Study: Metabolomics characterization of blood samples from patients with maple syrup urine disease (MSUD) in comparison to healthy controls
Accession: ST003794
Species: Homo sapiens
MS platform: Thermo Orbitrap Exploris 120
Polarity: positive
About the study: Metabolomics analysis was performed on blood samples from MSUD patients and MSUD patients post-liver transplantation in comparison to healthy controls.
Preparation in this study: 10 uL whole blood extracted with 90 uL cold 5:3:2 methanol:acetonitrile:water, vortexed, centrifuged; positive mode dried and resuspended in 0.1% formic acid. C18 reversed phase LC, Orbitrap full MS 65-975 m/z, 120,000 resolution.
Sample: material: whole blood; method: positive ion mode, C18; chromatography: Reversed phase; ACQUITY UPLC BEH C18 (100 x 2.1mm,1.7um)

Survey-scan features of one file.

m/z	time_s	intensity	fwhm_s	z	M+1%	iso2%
301.0360	350	9.1e5	27	-	-	-
274.0170	350	6.4e6	63	-	-	-
179.1126	350	8.2e5	5	-	-	-
723.4365	350	8.0e5	8	-	-	-
340.2588	351	4.3e6	7	-	-	-
88.0220	351	1.4e6	5	-	-	-
276.0143	351	3.7e6	60	-	-	-
104.0608	351	2.8e6	2	-	-	-
83.0478	351	1.1e6	7	-	-	-
627.3802	351	1.0e6	8	-	-	-
216.1591	351	9.8e5	2	-	-	-
138.0273	351	5.9e6	13	-	-	-
160.0372	351	5.6e6	79	1	14	-
267.9829	351	1.4e6	8	-	-	-
142.0532	351	1.1e6	6	-	-	-
249.1548	351	9.7e5	9	-	-	-
171.0432	351	8.4e5	11	-	-	-
254.9862	352	4.3e6	52	-	-	-
168.0252	352	3.7e6	13	-	-	-
200.1129	352	2.1e6	13	-	-	-
244.9575	352	1.9e6	12	-	-	-
204.1261	352	1.2e6	12	-	-	-
210.1279	352	1.1e6	13	-	-	-
217.1156	352	9.4e5	10	-	-	-
188.0710	352	7.9e5	6	-	-	-
227.1749	352	3.2e6	29	-	-	-
104.0612	352	2.7e6	4	-	-	-
140.0248	352	1.1e6	42	-	-	-
162.0344	353	2.8e6	13	-	-	-
265.9856	353	2.8e6	14	1	27	-
246.9547	353	1.9e6	37	-	-	-
283.0193	353	1.2e6	10	-	-	-
285.0165	353	1.1e6	11	-	-	-
474.3524	353	1.1e6	10	-	-	-
141.0562	353	1.1e6	30	-	-	-
87.0445	353	1.0e6	3	-	-	-
183.0976	353	1.3e7	15	-	-	-
83.5363	353	1.2e7	11	-	-	-
169.0456	353	4.9e6	15	-	-	-
143.0035	353	4.2e6	63	-	-	-
222.0917	353	2.3e6	13	-	-	-
232.1210	353	1.3e6	30	-	-	-
231.1249	353	1.3e6	13	-	-	-
158.0660	353	9.5e5	7	-	-	-
170.0236	353	8.9e5	9	-	-	-
89.0713	353	8.3e5	7	-	-	-
159.0864	354	2.4e6	13	-	-	-
202.0646	354	1.8e6	11	-	-	-
207.1075	354	8.8e5	10	-	-	-
92.5416	354	8.6e5	4	-	-	-
278.0119	354	8.1e5	2	-	-	-
164.0667	354	5.0e6	15	-	-	-
184.0300	354	2.6e6	17	-	-	-
209.0517	354	9.5e5	10	-	-	-
362.2406	354	8.1e5	4	-	-	-
211.0924	355	1.2e7	15	1	15	17
230.1233	355	8.0e6	15	-	-	-
103.0506	355	4.0e6	12	-	-	-
513.3621	355	3.7e6	6	1	35	-
263.9884	355	3.2e6	14	-	-	-
184.0986	355	2.5e6	5	-	-	-
268.1694	355	1.9e6	3	-	-	-
268.1931	355	1.5e6	3	-	-	-
228.0825	355	1.3e6	14	-	-	-
267.1851	355	1.2e6	6	-	-	-
179.0538	355	1.0e6	13	-	-	-
290.2682	355	1.1e7	2	1	18	-
201.0637	355	1.1e7	14	-	-	-
202.1285	355	8.0e6	14	-	-	-
203.0608	355	5.3e6	13	-	-	-
269.2008	355	5.2e6	4	1	26	-
455.3203	355	4.4e6	17	1	25	-
334.2942	355	2.4e6	2	-	-	-
187.0561	355	2.0e6	48	-	-	-
185.0953	355	1.8e6	17	-	-	-
398.2045	355	1.2e6	11	-	-	-
264.9896	355	1.1e6	10	-	-	-
228.2319	355	1.0e6	4	-	-	-
89.0601	355	9.3e5	2	-	-	-
291.0072	355	8.8e5	15	-	-	-
127.1117	355	8.5e5	5	-	-	-
83.5363	356	1.2e7	2	-	-	-
141.0062	356	8.9e6	69	1	15	-
182.0327	356	5.6e6	14	-	-	-
220.0946	356	4.7e6	15	-	-	-
551.3181	356	2.6e6	4	-	-	-
214.1798	356	1.9e6	4	-	-	-
184.1181	356	1.6e6	15	-	-	-
447.2919	356	1.5e6	3	-	-	-
357.2199	356	1.5e6	3	-	-	-
442.3364	356	1.4e6	4	-	-	-
113.0762	356	1.0e6	9	-	-	-
94.0289	356	9.3e5	5	-	-	-
280.1618	356	9.0e5	4	-	-	-
421.2663	356	8.7e5	8	-	-	-
202.2162	357	2.2e6	2	-	-	-
443.2314	357	1.6e6	2	-	-	-
171.1490	357	1.5e6	27	-	-	-
94.0488	357	1.0e6	2	-	-	-
144.1381	358	7.2e6	2	-	-	-
83.0860	358	6.4e6	13	-	-	-
232.1361	358	4.7e6	3	-	-	-
193.6542	358	2.4e6	18	-	-	-
198.0847	358	1.5e6	16	-	-	-
236.0307	358	1.4e6	2	-	-	-
181.0820	358	1.2e6	14	-	-	-
177.1271	358	1.0e6	2	-	-	-
609.3602	358	1.0e6	2	-	-	-
226.1797	358	4.0e6	2	-	-	-
355.0949	358	3.0e6	6	2	58	-
382.1536	358	3.0e6	2	-	-	-
244.1903	358	2.5e6	3	-	-	-
359.2355	358	2.0e6	2	-	-	-
353.1156	358	1.5e6	6	-	-	-
425.2232	358	1.5e6	7	-	-	-
182.1537	358	1.3e6	2	-	-	-
201.0504	358	8.8e5	11	-	-	-
687.2137	359	1.3e7	5	1	46	13
588.4302	359	9.1e6	4	1	28	-
593.3860	359	6.8e6	3	1	30	-
431.0939	359	1.7e6	2	-	-	-
460.2681	359	1.4e6	4	-	-	-
375.6083	359	1.3e6	5	-	-	-
571.4037	359	1.3e6	2	-	-	-
123.0553	359	8.7e5	3	-	-	-
164.0629	359	6.5e6	3	-	-	-
199.1802	359	5.0e6	3	-	-	-
241.1332	359	2.1e6	2	-	-	-
136.0318	359	1.9e6	2	-	-	-
84.0850	359	1.8e6	2	-	-	-
309.1262	359	1.2e6	4	-	-	-
148.0966	359	9.6e5	10	-	-	-
163.1326	359	9.5e5	10	-	-	-
245.0779	359	1.3e7	3	1	13	-
191.0700	359	8.0e6	2	-	-	-
467.1542	359	6.9e6	2	1	38	-
327.1182	359	6.5e6	3	1	19	-
291.0706	359	6.4e6	3	1	23	-
332.0971	359	5.3e6	3	-	-	-
227.0661	359	5.3e6	3	-	-	-
351.1280	359	5.0e6	3	1	31	-
246.0971	359	4.7e6	2	-	-	-
365.1801	359	4.6e6	2	-	-	-
167.0336	359	3.8e6	2	-	-	-
147.5397	359	3.6e6	2	-	-	-
121.0285	359	3.6e6	2	-	-	-
84.0672	359	3.4e6	6	-	-	-
286.0916	359	3.4e6	2	-	-	-
190.0496	359	3.3e6	2	-	-	-
267.0597	359	3.3e6	2	-	-	-
205.0856	359	3.1e6	2	-	-	-
304.1022	359	2.4e6	2	-	-	-
261.0518	359	2.0e6	2	-	-	-
305.1227	359	1.9e6	2	-	-	-
309.0812	359	1.5e6	2	-	-	-
260.1127	359	1.4e6	2	-	-	-
363.0809	359	1.4e6	2	-	-	-
344.0502	359	1.3e6	2	-	-	-
113.1075	359	1.1e6	9	-	-	-
320.1699	359	1.0e6	2	-	-	-
228.1955	360	8.9e6	3	1	15	-
250.1772	360	2.8e6	3	-	-	-
417.2771	360	2.1e6	5	-	-	-
283.1507	360	2.1e6	6	-	-	-
505.3333	360	1.7e6	2	-	-	-
357.2670	360	1.3e6	19	-	-	-
89.0601	360	9.1e5	4	-	-	-
151.0724	360	9.0e5	2	-	-	-
211.1689	360	8.8e5	2	-	-	-
359.2031	360	2.8e6	6	-	-	-
211.1802	360	2.5e6	5	-	-	-
255.1561	360	9.5e5	3	-	-	-
406.3516	361	2.5e6	3	-	-	-
301.0745	361	1.0e6	2	-	-	-
341.2623	361	9.6e5	5	-	-	-
445.1252	361	5.5e6	3	1	40	53
281.1013	361	4.8e6	3	-	-	-
474.2841	361	4.6e6	3	1	45	-
242.2109	361	4.2e6	2	-	-	-
95.0494	361	3.3e6	2	-	-	-
226.0927	361	3.2e6	2	-	-	-
84.0665	361	3.1e6	2	-	-	-
74.0605	361	2.5e6	38	-	-	-
651.4278	361	1.7e6	2	-	-	-
145.0497	361	1.3e6	2	-	-	-
443.0648	361	1.2e6	2	-	-	-
135.1167	361	9.7e5	4	-	-	-
488.2632	362	1.2e7	3	1	26	-
118.0652	362	1.1e7	4	-	-	-
398.1642	362	7.4e6	2	2	71	-
225.5913	362	6.1e6	3	-	-	-
93.0702	362	5.2e6	3	-	-	-
369.1687	362	5.0e6	3	1	28	-
246.1045	362	4.5e6	4	2	45	-
234.5966	362	4.4e6	2	-	-	-
165.5628	362	4.3e6	3	2	33	-
790.3777	362	3.5e6	2	1	44	-
214.0834	362	3.5e6	3	-	-	-
488.2989	362	3.1e6	4	-	-	-
119.0493	362	3.1e6	4	-	-	-
255.6202	362	2.5e6	2	-	-	-
795.3313	362	2.3e6	2	-	-	-
147.0650	362	2.2e6	4	-	-	-
646.4719	362	2.1e6	4	-	-	-
129.0546	362	1.8e6	7	-	-	-
85.0288	362	1.8e6	6	-	-	-
249.1123	362	1.5e6	7	-	-	-
388.1675	362	1.3e6	2	-	-	-
79.0547	362	1.2e6	5	-	-	-
272.2578	362	6.5e6	3	-	-	-
215.1575	362	2.6e6	4	-	-	-
466.2212	362	2.2e6	3	-	-	-
472.1441	362	1.4e6	3	-	-	-
350.2533	362	1.1e6	13	-	-	-
158.1538	363	1.3e7	3	1	12	-
270.3150	363	3.0e6	3	-	-	-
79.0758	363	2.7e6	19	-	-	-
214.2526	363	2.5e6	2	-	-	-
226.1222	363	1.8e6	2	-	-	-
83.0494	363	1.4e6	4	-	-	-
163.1115	363	1.3e6	6	-	-	-
207.0987	363	1.0e6	15	-	-	-
113.0598	363	9.6e5	22	-	-	-
290.2683	363	1.2e7	3	1	21	-
327.1407	363	7.7e6	3	-	-	-
305.1586	363	5.3e6	3	-	-	-
415.3086	363	4.4e6	20	-	-	-
428.1362	363	1.5e6	3	-	-	-
329.0045	363	1.3e6	7	-	-	-
186.2214	363	1.3e6	2	-	-	-
322.1854	363	1.3e6	2	-	-	-
167.1540	363	1.1e6	12	-	-	-
393.2851	364	7.7e6	2	1	21	-
477.3785	364	6.3e6	3	1	34	-
398.2406	364	5.6e6	3	-	-	-
463.3630	364	3.1e6	3	-	-	-
477.3425	364	2.3e6	2	-	-	-
244.2630	364	9.1e6	4	1	18	-
286.3098	364	2.2e6	3	-	-	-
98.9844	364	1.5e6	8	-	-	-
94.0655	364	1.4e6	15	-	-	-
214.1674	364	1.3e6	14	-	-	-
97.0651	364	1.1e6	15	-	-	-
391.2289	364	8.8e5	4	-	-	-
286.2733	365	3.1e6	3	-	-	-
212.2369	365	2.1e6	3	-	-	-
370.2944	365	3.1e6	3	-	-	-
172.5706	365	2.7e6	2	-	-	-
268.2629	365	1.1e6	2	-	-	-
483.1852	366	1.2e7	3	1	32	16
219.0938	366	1.1e7	3	2	30	-
426.1950	366	8.8e6	2	2	80	-
295.1169	366	6.4e6	3	-	-	-
239.6069	366	4.8e6	3	-	-	-
495.1522	366	3.9e6	3	-	-	-
103.0544	366	3.5e6	3	-	-	-
260.1203	366	3.3e6	3	-	-	-
228.0990	366	2.9e6	2	-	-	-
177.1272	366	2.5e6	3	-	-	-
235.0687	366	1.4e6	2	-	-	-
132.0807	366	1.4e6	3	-	-	-
412.1795	366	1.2e6	2	-	-	-
152.0388	366	1.1e6	4	-	-	-
846.4411	366	9.3e6	3	1	53	20
516.3289	366	9.2e6	3	1	46	-
446.2525	366	9.1e6	4	1	28	-
397.2002	366	6.3e6	3	1	20	-
473.1568	366	4.8e6	3	-	-	-
133.0646	366	4.7e6	3	-	-	-
851.3971	366	4.5e6	3	1	51	-
117.0700	366	4.5e6	4	-	-	-
104.0624	366	4.4e6	3	-	-	-
85.1016	366	3.9e6	42	-	-	-
115.0543	366	3.3e6	3	-	-	-
475.1534	366	2.8e6	2	-	-	-
269.6355	366	2.6e6	2	-	-	-
161.0959	366	2.1e6	21	-	-	-
299.1483	366	2.0e6	3	-	-	-
111.0442	366	2.0e6	4	-	-	-
263.1274	366	1.8e6	3	-	-	-
103.8009	366	1.6e6	3	-	-	-
531.2729	366	1.3e6	2	-	-	-
112.0181	366	1.3e6	3	-	-	-
533.2128	366	1.2e6	3	-	-	-
390.3567	366	5.8e6	3	1	28	-
494.2523	366	5.0e6	4	-	-	-
867.3689	366	2.8e6	2	1	45	-
248.6122	366	2.7e6	3	-	-	-
83.0493	366	1.5e6	3	-	-	-
505.1059	366	1.4e6	2	-	-	-
79.0421	366	1.2e6	27	-	-	-
339.2059	366	1.1e6	4	-	-	-
103.1120	367	9.9e6	45	-	-	-
132.1018	367	3.6e6	38	-	-	-
182.0089	367	3.2e6	3	-	-	-
447.2917	367	2.9e6	4	-	-	-
280.1618	367	1.5e6	5	-	-	-
458.2522	367	1.2e6	4	-	-	-
272.2577	367	6.1e6	3	-	-	-
391.2824	367	1.2e6	12	-	-	-
83.0859	368	7.6e6	29	-	-	-
83.0608	368	5.6e6	37	-	-	-
197.0369	368	2.0e6	23	-	-	-
473.2631	368	1.1e6	5	-	-	-
303.0557	368	1.0e6	23	-	-	-
476.2629	368	9.7e5	4	-	-	-
241.1728	368	9.5e6	3	-	-	-
258.2786	368	4.1e6	3	-	-	-
395.3086	368	3.0e6	3	-	-	-
493.2590	368	3.0e6	3	-	-	-
476.3142	368	2.1e6	2	-	-	-
81.0533	368	2.0e6	43	-	-	-
376.2917	368	1.9e6	3	-	-	-
495.3460	368	1.7e6	2	-	-	-
170.0962	368	1.7e6	4	-	-	-
246.2424	368	1.1e6	6	-	-	-
515.2417	368	1.0e6	2	-	-	-
451.2747	369	5.0e6	3	1	40	-
272.2942	369	2.2e6	4	-	-	-
581.0875	369	2.1e6	2	-	-	-
495.2557	369	1.9e6	6	-	-	-
268.2629	369	1.7e6	5	-	-	-
279.1011	369	1.6e6	3	-	-	-
94.0654	369	1.3e6	9	-	-	-
456.3236	369	1.1e6	9	-	-	-
314.3410	369	1.1e6	5	-	-	-
260.1673	369	2.8e6	3	-	-	-
448.3410	369	2.8e6	3	-	-	-
416.3359	369	2.8e6	3	-	-	-
154.9900	369	1.8e6	21	-	-	-
555.3164	369	1.4e6	6	-	-	-
213.9825	369	8.3e5	9	-	-	-
110.0202	370	6.3e6	22	-	-	-
111.0204	370	2.2e6	20	-	-	-
94.5472	370	1.9e6	6	-	-	-
396.3254	370	1.2e6	2	-	-	-
113.1074	370	1.0e6	7	-	-	-
314.3046	370	9.7e5	3	-	-	-
156.0105	370	9.0e5	4	-	-	-
182.9849	370	5.7e6	21	-	-	-
457.2757	370	5.6e6	3	1	21	-
424.3411	370	5.4e6	3	-	-	-
386.3255	370	5.2e6	3	1	24	-
98.5123	370	2.5e6	16	-	-	-
445.3119	370	2.4e6	3	-	-	-
130.0862	370	1.7e6	22	-	-	-
90.0553	370	1.4e6	37	-	-	-
474.3543	370	1.1e6	4	-	-	-
106.0734	370	1.1e6	3	-	-	-
327.2131	371	5.4e6	3	-	-	-
172.9561	371	3.0e6	20	-	-	-
452.3205	371	2.8e6	3	-	-	-
442.3514	371	2.5e6	3	-	-	-
195.0983	371	2.4e6	2	-	-	-
385.2550	371	1.8e6	3	-	-	-
358.3669	371	1.4e6	2	-	-	-
282.3668	371	1.3e6	3	-	-	-
266.2836	371	1.2e6	5	-	-	-
269.1717	371	1.1e6	3	-	-	-
129.1022	371	1.1e6	6	-	-	-
355.2443	371	5.9e6	4	-	-	-
415.3013	371	5.6e6	3	-	-	-
418.3880	371	4.4e6	3	1	28	-
281.2944	371	3.3e6	3	-	-	-
239.1610	371	3.2e6	3	-	-	-
151.0724	371	2.8e6	4	-	-	-
294.2421	371	2.5e6	8	-	-	-
225.1453	371	2.2e6	2	-	-	-
357.2595	371	2.0e6	3	-	-	-
264.2682	371	1.6e6	3	-	-	-
322.2708	371	1.3e6	2	-	-	-
112.0181	371	9.7e5	5	-	-	-
201.0504	371	8.9e5	4	-	-	-
284.2942	372	8.0e6	21	-	-	-
714.4919	372	2.5e6	4	-	-	-
412.3410	372	2.3e6	4	-	-	-
252.2680	372	1.8e6	2	-	-	-
433.1769	372	1.5e6	3	-	-	-
125.0961	372	9.1e5	5	-	-	-
186.1849	372	8.1e6	3	-	-	-
281.1642	372	3.6e6	6	-	-	-
89.5071	372	1.6e6	15	-	-	-
83.0496	372	9.1e5	4	-	-	-
342.3721	373	3.2e6	3	-	-	-
282.2642	373	1.1e6	5	-	-	-
416.3085	373	1.1e6	8	-	-	-
134.0711	373	3.9e6	25	-	-	-
425.3431	373	2.0e6	5	-	-	-
341.2681	373	1.9e6	3	-	-	-
475.3238	373	1.7e6	23	-	-	-
174.9531	373	1.4e6	9	-	-	-
282.1906	373	1.1e6	5	-	-	-
111.0806	373	1.1e6	7	-	-	-
702.5062	373	1.0e6	4	-	-	-
323.2110	374	4.0e6	2	-	-	-
444.3675	374	2.3e6	3	-	-	-
424.2505	374	2.0e6	3	-	-	-
708.4869	374	1.8e6	2	-	-	-
89.0713	374	1.4e6	18	-	-	-
436.2378	374	9.1e5	5	-	-	-
